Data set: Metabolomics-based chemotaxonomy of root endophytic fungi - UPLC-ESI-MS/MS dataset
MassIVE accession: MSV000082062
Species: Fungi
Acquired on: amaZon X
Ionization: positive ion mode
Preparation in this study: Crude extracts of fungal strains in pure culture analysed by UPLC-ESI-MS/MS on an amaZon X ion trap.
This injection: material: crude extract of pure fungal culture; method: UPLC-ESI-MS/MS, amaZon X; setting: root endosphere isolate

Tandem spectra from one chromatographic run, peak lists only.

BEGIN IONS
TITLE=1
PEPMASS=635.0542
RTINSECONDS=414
536.0061 100
437.9838 38
537.0179 28
538.0109 12
617.0561 12
591.0366 12
618.0468 9
439.0190 8
619.0359 8
535.0358 6
346.9907 6
512.9752 6
601.0178 4
484.9960 3
344.0227 3
592.0604 3
END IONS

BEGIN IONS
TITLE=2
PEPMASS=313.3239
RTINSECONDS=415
294.0814 100
295.0975 70
168.8943 50
296.1725 47
269.1156 46
125.0558 40
151.1665 39
294.2364 29
226.2539 27
282.9473 27
107.0832 23
192.9783 22
268.2153 22
197.8788 20
169.1075 18
205.9281 17
279.1778 17
293.0663 17
243.1154 17
143.0781 16
END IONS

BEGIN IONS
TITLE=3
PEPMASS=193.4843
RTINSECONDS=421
165.1465 100
174.9332 59
177.0211 52
144.9908 42
151.1781 36
END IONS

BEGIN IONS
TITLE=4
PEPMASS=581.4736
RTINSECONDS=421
563.1375 100
564.1228 29
511.1164 24
423.1122 24
441.1071 14
483.1216 12
465.1414 11
467.0884 10
424.1612 8
493.1442 8
249.0966 7
371.1258 6
442.1060 6
512.0799 6
537.2416 6
353.0140 5
273.0775 5
484.1049 5
545.1206 4
494.0773 4
389.2021 3
485.0424 3
413.1247 3
END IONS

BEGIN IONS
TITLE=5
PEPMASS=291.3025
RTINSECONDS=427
273.0372 100
193.0065 71
123.0519 56
194.9841 47
167.0061 22
213.0647 17
221.0051 16
169.0359 16
255.0478 15
274.0421 14
231.0542 12
205.0188 12
227.0406 11
245.0901 11
188.9907 7
151.0536 6
249.0173 6
229.0899 6
181.0273 5
256.0730 5
203.1154 5
124.1101 4
163.0079 4
247.1418 3
195.9644 3
246.0695 3
END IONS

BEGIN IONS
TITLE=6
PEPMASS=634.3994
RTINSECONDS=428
536.0096 100
437.9726 55
537.0012 32
438.9576 12
617.0244 11
538.0069 7
618.0965 5
535.0085 5
591.1498 5
422.0379 5
398.0068 4
513.0109 4
598.0108 3
333.9273 3
499.9911 3
397.1901 3
END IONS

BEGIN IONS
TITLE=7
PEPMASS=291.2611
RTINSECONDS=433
273.0641 100
192.9916 74
123.0876 51
194.9648 43
213.0355 19
221.0027 16
167.0335 15
274.0673 14
169.0293 13
255.0161 13
231.0725 12
205.0250 12
227.0603 11
245.0775 11
229.0756 9
150.9925 8
249.1370 6
193.9343 6
181.0126 5
203.0177 5
195.9441 4
214.0743 4
188.9646 3
END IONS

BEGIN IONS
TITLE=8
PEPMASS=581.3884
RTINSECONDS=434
563.1425 100
467.0769 41
564.2262 23
291.0766 20
483.0692 17
468.0350 15
465.1736 10
511.1033 10
493.1485 10
371.1728 9
273.0640 7
423.0831 7
389.0750 7
413.1408 7
441.1090 6
449.1649 6
249.0446 5
255.0315 4
562.1660 4
484.1833 4
231.0692 4
372.1802 4
545.1635 4
439.0805 4
397.0582 4
275.0359 3
424.1614 3
END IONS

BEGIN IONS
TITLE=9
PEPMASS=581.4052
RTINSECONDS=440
563.1458 100
291.0489 60
467.0727 34
564.1505 33
483.0695 20
423.1187 20
465.1737 17
441.0590 15
511.1000 12
562.0251 11
273.1048 11
395.1002 11
371.1523 10
565.1609 9
545.0890 8
194.9804 8
493.1441 8
192.9894 7
292.0544 7
413.1653 7
353.0676 7
484.0939 6
449.0673 6
468.0325 6
249.0385 6
520.9888 6
544.1840 5
546.1627 5
END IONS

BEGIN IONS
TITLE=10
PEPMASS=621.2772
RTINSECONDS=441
331.0746 100
603.0923 26
313.0410 25
332.0782 22
577.1356 15
232.9875 13
523.0958 11
604.0817 8
601.0934 6
471.1622 5
314.0688 5
578.1028 4
585.0818 4
479.1154 4
269.1314 4
END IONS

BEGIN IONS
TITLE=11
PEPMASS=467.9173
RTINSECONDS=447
449.1526 100
450.1615 96
439.1981 88
451.1861 84
433.1845 52
257.0746 43
425.1590 39
423.0888 36
421.9716 31
258.0743 29
279.0961 28
440.1774 26
300.1426 25
421.1811 22
426.1450 20
448.1955 20
178.0769 20
313.0541 18
301.0432 17
407.2302 13
275.0158 13
159.9305 12
335.1625 12
425.7626 12
277.1366 12
309.0244 11
288.9876 11
432.0945 11
END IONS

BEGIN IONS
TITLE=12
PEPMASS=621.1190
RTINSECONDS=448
331.0942 100
603.1241 62
313.0450 36
332.0826 29
604.1949 25
577.1392 23
602.1102 21
329.0392 14
333.1386 13
523.0245 11
576.1205 10
585.1653 10
601.1096 9
578.1581 9
575.0115 7
232.9165 6
330.0256 6
599.0853 6
505.0812 6
463.0728 5
590.2646 5
397.2340 5
548.9673 4
605.1274 4
436.8946 4
593.0253 4
532.1981 4
480.4680 4
END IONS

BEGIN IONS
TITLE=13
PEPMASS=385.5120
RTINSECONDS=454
367.1974 100
368.2084 27
349.1975 26
339.2337 15
321.2193 8
215.1305 8
337.1858 8
231.0830 7
350.2512 6
340.2380 5
309.1750 5
255.1406 5
203.1585 5
227.0952 4
195.0554 4
307.1591 4
161.0694 4
338.2007 3
213.1200 3
217.0597 3
291.1639 3
END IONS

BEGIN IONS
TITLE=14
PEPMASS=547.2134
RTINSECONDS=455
385.2302 100
386.1689 18
367.2114 14
529.2001 3
368.1950 3
END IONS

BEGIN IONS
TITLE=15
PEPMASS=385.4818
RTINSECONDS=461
367.1915 100
349.2092 23
339.2565 17
368.1784 15
321.1476 7
366.0727 6
231.0891 6
329.0541 5
255.1231 5
175.0616 5
199.1190 5
215.1763 5
350.1774 5
135.1509 5
221.1487 4
201.1333 4
322.2186 4
203.0608 3
277.1182 3
337.2689 3
375.2110 3
331.2424 3
282.1285 3
169.0678 3
161.0978 3
213.0465 3
END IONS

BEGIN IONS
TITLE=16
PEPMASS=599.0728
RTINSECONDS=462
441.1245 100
581.1187 88
291.0653 54
483.0870 41
582.0746 35
485.0157 34
442.1091 25
273.0832 22
484.0649 13
563.0798 12
309.0230 12
431.2456 10
245.0740 10
195.0298 10
564.1816 8
467.0251 7
395.1227 7
292.0836 7
413.1106 6
579.0874 6
486.1256 5
459.0197 5
561.2090 4
199.0930 4
230.9593 3
317.0399 3
274.1113 3
468.0670 3
END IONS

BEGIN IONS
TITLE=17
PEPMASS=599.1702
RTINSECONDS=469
441.1154 100
581.1371 82
291.0781 66
579.1505 32
483.0593 32
309.0219 21
580.1450 20
442.0829 20
582.0642 19
273.0931 19
431.1739 18
485.0775 16
413.1112 11
484.1198 10
195.0134 9
582.9926 9
563.1105 8
561.0060 8
541.0513 8
289.1270 7
571.0273 6
562.1160 6
459.0310 6
539.1343 6
527.0095 6
564.9941 6
274.0312 6
439.0425 5
END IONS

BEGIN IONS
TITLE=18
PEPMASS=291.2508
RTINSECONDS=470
273.0607 100
192.9838 59
123.0684 57
194.9724 47
167.0350 19
213.0452 18
205.0287 16
220.9892 14
169.0122 13
231.0636 13
227.0548 13
255.0915 11
245.0465 11
249.0662 10
274.0275 10
151.0628 7
229.0767 7
247.0822 5
189.0425 5
194.0196 4
163.0506 4
181.0397 4
141.0935 4
176.9504 4
203.0632 3
214.0358 3
215.0077 3
END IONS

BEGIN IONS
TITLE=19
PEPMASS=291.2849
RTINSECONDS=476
273.0550 100
193.0121 61
123.0789 47
194.9863 44
213.0294 20
274.0625 17
220.9500 14
167.0196 13
231.0543 12
255.1091 12
227.0547 12
245.0392 11
169.0679 11
204.9941 10
151.0657 9
229.1206 9
188.9644 7
249.0605 7
203.0413 5
247.0221 5
124.0484 4
193.9901 3
181.0217 3
141.0766 3
END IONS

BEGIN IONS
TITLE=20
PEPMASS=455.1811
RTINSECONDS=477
437.2115 100
435.2202 88
438.1879 38
436.1352 36
419.1826 30
281.1094 17
407.2340 16
420.1983 16
345.0477 16
417.2698 16
279.0885 16
225.1356 15
418.1864 13
313.0864 12
297.1106 12
319.1329 12
425.1270 12
409.0773 11
299.0651 11
307.1253 11
267.1538 11
311.1426 10
291.0556 10
277.0955 10
383.1450 9
369.1819 9
325.1144 9
385.1448 9
END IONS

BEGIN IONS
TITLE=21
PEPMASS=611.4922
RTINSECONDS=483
471.0427 100
593.0532 75
513.0337 45
472.0664 26
489.0540 25
594.1424 22
349.0309 19
291.0659 18
453.0374 17
411.1362 17
514.0606 15
321.0015 9
472.9899 9
575.0905 7
595.0872 7
302.9747 6
443.0830 6
289.1122 6
412.1637 6
454.0578 6
271.0710 5
367.0653 5
490.0373 5
515.0331 5
476.8524 3
426.0446 3
273.0942 3
429.1870 3
END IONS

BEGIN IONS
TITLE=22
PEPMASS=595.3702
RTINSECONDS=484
577.0933 100
578.1229 40
427.1545 37
563.1101 29
399.1627 22
409.0653 20
305.0518 12
559.0568 12
497.0636 11
576.0249 10
291.0591 10
560.1179 9
286.9653 9
428.1250 9
564.1336 8
423.1612 7
437.0556 7
371.0777 7
381.0997 6
438.1110 6
467.0503 6
455.0919 5
575.1348 5
353.0906 5
559.2537 5
243.0743 5
462.1776 4
576.3525 4
END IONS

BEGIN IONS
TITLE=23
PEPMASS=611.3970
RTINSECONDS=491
471.0657 100
593.0885 92
317.0998 54
321.0899 37
513.0692 31
594.0352 23
575.1378 22
489.0253 19
348.9671 19
472.0276 17
411.1411 16
453.0685 14
290.9165 14
565.1889 13
303.0263 12
330.9387 12
443.0361 11
291.1113 11
579.1907 11
425.0680 11
592.0109 10
454.1153 10
552.0093 10
318.1183 9
489.9241 9
524.8668 8
592.4712 8
373.0274 8
END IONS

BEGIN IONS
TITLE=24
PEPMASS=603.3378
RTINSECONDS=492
313.0481 100
559.1204 23
269.0854 12
313.9764 11
584.0966 9
585.0296 9
586.3013 8
560.2330 4
314.1399 4
585.2284 4
515.0653 3
507.0539 3
475.2165 3
568.0046 3
END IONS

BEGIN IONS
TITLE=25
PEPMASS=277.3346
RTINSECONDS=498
259.1822 100
241.1675 83
207.0941 71
217.1881 66
175.1410 34
221.0881 31
171.0990 29
231.1812 28
149.1250 25
161.1402 22
189.1028 22
193.1028 21
147.1147 21
121.1271 20
135.1191 18
185.1535 17
163.1630 15
177.1484 15
260.1578 13
133.0888 12
242.1081 12
218.1368 11
153.0727 11
199.1455 10
203.1596 10
145.1334 10
179.1329 9
195.1015 9
END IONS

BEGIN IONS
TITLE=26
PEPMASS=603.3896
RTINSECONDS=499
313.0245 100
585.1464 74
584.2251 59
586.1383 46
567.2258 38
348.0839 35
559.1813 33
558.0817 21
555.0948 17
409.3330 16
335.1538 15
427.1369 15
566.1149 14
586.9696 13
570.2034 13
561.2372 13
269.0259 13
541.1761 12
314.0439 11
485.1659 11
437.1010 10
481.1240 10
445.2587 9
583.1404 9
435.0920 9
583.7300 9
515.2552 9
291.0468 8
END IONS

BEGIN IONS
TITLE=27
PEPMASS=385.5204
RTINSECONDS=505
367.2386 100
349.2498 40
368.2090 29
215.1340 22
231.1197 20
213.1254 19
339.2574 19
337.2748 18
321.2490 17
350.1809 15
163.1630 14
149.1771 14
201.1288 14
185.0865 12
173.1611 12
249.0888 11
203.0674 11
227.1129 10
199.1597 10
267.1966 10
285.1931 10
340.2293 9
217.0600 9
259.1593 9
237.0665 8
255.1242 8
257.1268 8
159.0707 8
END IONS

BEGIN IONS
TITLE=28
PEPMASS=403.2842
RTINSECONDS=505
385.2316 100
367.1982 62
386.2295 20
349.2376 13
368.2398 12
201.1032 10
350.2488 6
339.1798 5
189.1119 5
187.1787 4
321.2195 4
215.1280 4
203.1016 4
329.0516 4
291.1860 4
235.1001 4
213.1227 3
289.1626 3
293.1071 3
337.2406 3
357.2068 3
END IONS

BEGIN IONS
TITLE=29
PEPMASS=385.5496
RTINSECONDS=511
367.1946 100
261.0710 40
349.2281 37
368.2149 20
339.2354 20
287.0678 20
263.1143 14
203.1309 13
215.2005 12
213.0918 12
321.1903 11
201.0984 11
185.1480 11
231.1271 11
337.2590 9
315.0852 9
279.1107 8
249.1189 8
257.1599 8
289.1231 7
309.1405 7
262.0858 7
163.0889 6
211.1103 6
244.9508 6
225.1628 6
350.2271 6
291.0438 6
END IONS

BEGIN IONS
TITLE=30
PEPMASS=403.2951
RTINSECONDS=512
385.2041 100
367.2239 45
291.0609 32
386.2196 18
368.2589 12
349.1591 12
339.2297 8
201.1051 8
263.1165 5
329.0511 5
337.2701 5
384.1859 5
217.1221 4
245.1461 3
293.1784 3
287.1587 3
321.2207 3
350.1765 3
355.2340 3
215.1198 3
END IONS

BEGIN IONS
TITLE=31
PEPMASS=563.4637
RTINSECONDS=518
545.1380 100
371.1534 77
493.0685 73
475.1258 54
546.1358 35
353.1188 25
423.0961 25
273.0851 19
494.1185 19
372.1577 18
476.0909 14
249.0409 12
465.1008 11
275.0491 10
203.1133 8
247.0422 8
424.0819 7
527.0973 6
547.1786 6
354.0900 5
231.0459 5
301.0667 4
274.1159 4
441.0697 4
405.1279 3
END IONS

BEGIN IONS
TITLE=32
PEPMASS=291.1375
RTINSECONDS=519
273.0508 100
193.0007 54
123.0530 48
194.9682 45
213.0291 23
227.0350 17
167.0172 13
169.0098 12
221.0213 11
231.0169 11
271.0806 11
151.0480 11
205.0134 10
245.1201 10
255.0267 8
188.9861 7
229.0753 7
163.0550 6
249.0016 5
141.0727 5
274.0244 5
203.1007 5
181.0497 4
207.0887 4
246.9866 4
END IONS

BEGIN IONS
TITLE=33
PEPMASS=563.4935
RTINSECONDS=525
371.1405 100
545.1270 75
493.0862 35
475.0726 34
372.1276 26
546.1384 24
423.1018 20
273.0757 13
249.0505 13
353.1206 12
476.1049 9
275.0178 8
547.1637 7
494.0784 7
247.1594 5
203.1037 5
303.0434 4
373.2076 4
354.0914 3
231.0871 3
301.0824 3
END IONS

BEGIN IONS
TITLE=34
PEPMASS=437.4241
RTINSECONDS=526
303.0736 100
304.0718 16
419.1932 10
407.1755 10
417.2085 9
243.0898 7
418.1198 6
420.2687 5
377.1672 4
259.0203 4
363.1797 3
END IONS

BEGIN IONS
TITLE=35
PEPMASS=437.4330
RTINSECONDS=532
303.0792 100
419.1524 17
304.0511 15
407.1840 10
421.2916 7
401.1843 7
377.1071 7
404.0526 6
265.1666 6
365.0608 5
258.9690 5
403.2966 5
281.1635 5
267.1531 4
395.2408 4
158.9402 4
225.0225 4
243.0096 4
205.0531 4
284.1336 4
321.8657 3
420.2443 3
294.9595 3
392.7104 3
420.9948 3
393.3315 3
375.0484 3
305.0036 3
END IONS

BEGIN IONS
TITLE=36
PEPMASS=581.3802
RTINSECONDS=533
291.0829 100
563.1867 69
273.0557 22
413.1849 17
564.1664 16
441.1600 15
192.9779 14
292.0649 14
527.1989 8
467.0736 8
412.8354 6
545.1267 6
194.9718 6
231.0740 6
442.2037 6
483.0473 5
255.2629 5
337.1780 5
298.9706 4
395.2289 4
274.0215 4
232.0533 4
414.1434 4
423.0148 4
245.1511 3
235.1010 3
169.0176 3
517.1721 3
END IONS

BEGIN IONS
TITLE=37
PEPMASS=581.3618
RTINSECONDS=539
291.0543 100
563.1372 64
413.1680 27
441.1468 23
273.0721 20
564.1553 18
375.1431 10
545.1302 10
522.0493 9
193.0068 9
395.1159 9
561.2203 8
292.0463 8
317.0331 8
562.0302 8
305.1289 8
565.1072 7
414.1748 7
425.1208 6
546.1619 6
483.1117 6
423.1671 6
521.1683 6
562.7162 5
439.1251 5
343.1638 5
397.0967 4
493.1262 4
END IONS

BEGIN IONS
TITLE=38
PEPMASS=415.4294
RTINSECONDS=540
119.0697 100
397.1784 34
295.0222 29
277.0065 15
132.9732 14
396.3573 12
259.0557 8
279.1157 8
398.1446 7
151.0378 7
127.0799 7
120.1431 7
248.1175 5
319.9597 5
395.2683 4
200.9593 4
118.1156 4
247.0087 3
END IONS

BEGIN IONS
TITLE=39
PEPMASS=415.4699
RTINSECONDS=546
119.0789 100
295.0175 30
397.1482 25
133.0468 17
396.2002 13
277.0731 13
120.0827 12
145.0171 8
279.0735 7
247.0089 6
398.2380 6
127.0063 5
259.0083 4
151.0449 4
217.0808 3
END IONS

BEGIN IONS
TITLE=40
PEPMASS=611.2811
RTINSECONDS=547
593.1276 100
594.1262 65
471.0585 60
513.0251 38
592.0852 26
472.0811 23
411.0725 22
575.1397 18
592.3571 17
525.1859 16
365.1334 15
565.1254 15
566.1406 15
576.0380 14
470.1775 13
290.9398 13
443.1056 12
461.9102 12
452.9532 12
595.3284 12
574.2729 12
578.0419 12
373.0991 12
546.6559 12
569.4237 12
348.9581 11
550.1380 11
423.1647 11
END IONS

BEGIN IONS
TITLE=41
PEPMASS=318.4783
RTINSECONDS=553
300.2676 100
282.2455 57
301.2460 15
283.2684 15
270.2360 6
265.2874 5
264.2816 3
END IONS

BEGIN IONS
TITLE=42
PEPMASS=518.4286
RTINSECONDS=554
184.0201 100
500.2713 79
501.2105 20
185.0208 6
502.2444 6
END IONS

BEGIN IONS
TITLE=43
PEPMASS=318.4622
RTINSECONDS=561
300.2589 100
282.2323 63
301.1642 13
283.2441 11
270.2454 8
298.2331 7
265.2123 5
264.2627 5
299.1830 4
219.0671 4
END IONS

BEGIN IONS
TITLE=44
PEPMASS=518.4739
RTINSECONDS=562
500.2701 100
184.0243 49
501.2611 39
499.2874 12
483.2280 6
457.1320 6
471.0342 4
472.0244 4
502.2728 4
498.3837 4
END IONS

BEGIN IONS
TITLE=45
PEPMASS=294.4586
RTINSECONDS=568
276.2408 100
264.2565 68
277.2166 58
259.2069 47
147.0943 15
137.0761 13
109.1250 12
233.2610 12
265.1489 10
107.0670 10
105.1335 9
119.0461 9
275.1584 9
165.0940 8
123.1137 8
247.2278 7
203.2094 6
135.1415 6
241.1196 6
133.0903 6
175.0485 6
161.1620 5
163.0743 4
167.0930 4
154.0845 4
121.0543 4
266.1470 4
219.0577 4
END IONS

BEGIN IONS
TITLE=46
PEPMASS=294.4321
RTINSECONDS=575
275.1603 100
276.1345 17
257.1315 15
239.1212 10
277.2231 6
247.1597 6
173.1213 4
229.1088 3
264.1888 3
159.1138 3
END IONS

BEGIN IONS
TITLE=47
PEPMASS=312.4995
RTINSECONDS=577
294.2451 100
293.0382 41
142.9507 24
267.1370 13
275.1651 11
293.1967 8
295.2645 7
211.0893 7
277.1640 6
283.0864 6
276.1188 6
251.9880 6
239.2802 5
257.1397 5
259.1352 4
179.0781 4
238.1469 4
185.0764 4
265.2084 4
290.1348 4
255.1307 3
205.1609 3
268.0948 3
288.8030 3
END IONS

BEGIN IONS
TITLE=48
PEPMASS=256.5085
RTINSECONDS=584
219.1602 100
237.1245 70
213.0015 45
130.1376 40
220.0721 35
195.0500 32
236.1102 32
163.1403 31
138.9595 31
171.0845 28
232.9595 22
124.1452 18
101.1156 18
115.0214 18
252.1483 17
172.9317 17
199.2006 16
137.0515 16
156.0532 16
107.0839 16
223.1158 15
102.0530 11
100.0494 11
210.8656 11
226.9281 10
133.0515 10
239.1242 9
233.8032 9
END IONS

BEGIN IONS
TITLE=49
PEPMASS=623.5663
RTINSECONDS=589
423.1588 100
569.1606 72
551.1943 54
369.1395 39
477.2211 31
495.2172 29
552.2286 17
570.2213 16
496.2394 14
424.1645 13
295.0276 7
554.1197 4
364.0458 4
251.1778 4
276.9771 4
440.9099 4
540.8660 4
405.1156 4
441.3027 4
390.0532 4
586.0843 3
572.2407 3
576.3035 3
END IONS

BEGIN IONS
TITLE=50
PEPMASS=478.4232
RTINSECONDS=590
337.2634 100
338.2684 19
460.2193 11
459.2693 10
461.2998 8
END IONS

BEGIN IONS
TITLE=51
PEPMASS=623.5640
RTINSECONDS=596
423.1819 100
569.2112 98
551.1892 84
606.3655 70
495.2878 66
477.2583 53
369.1053 52
607.2931 48
606.1132 47
605.1636 47
604.2185 39
349.1278 35
563.1654 34
335.1926 28
577.3993 28
552.2206 28
331.0980 28
605.4480 27
621.3826 26
332.1096 25
469.1266 23
589.1755 20
586.9052 20
441.1384 19
424.1544 19
378.4544 19
592.2090 17
351.0903 15
END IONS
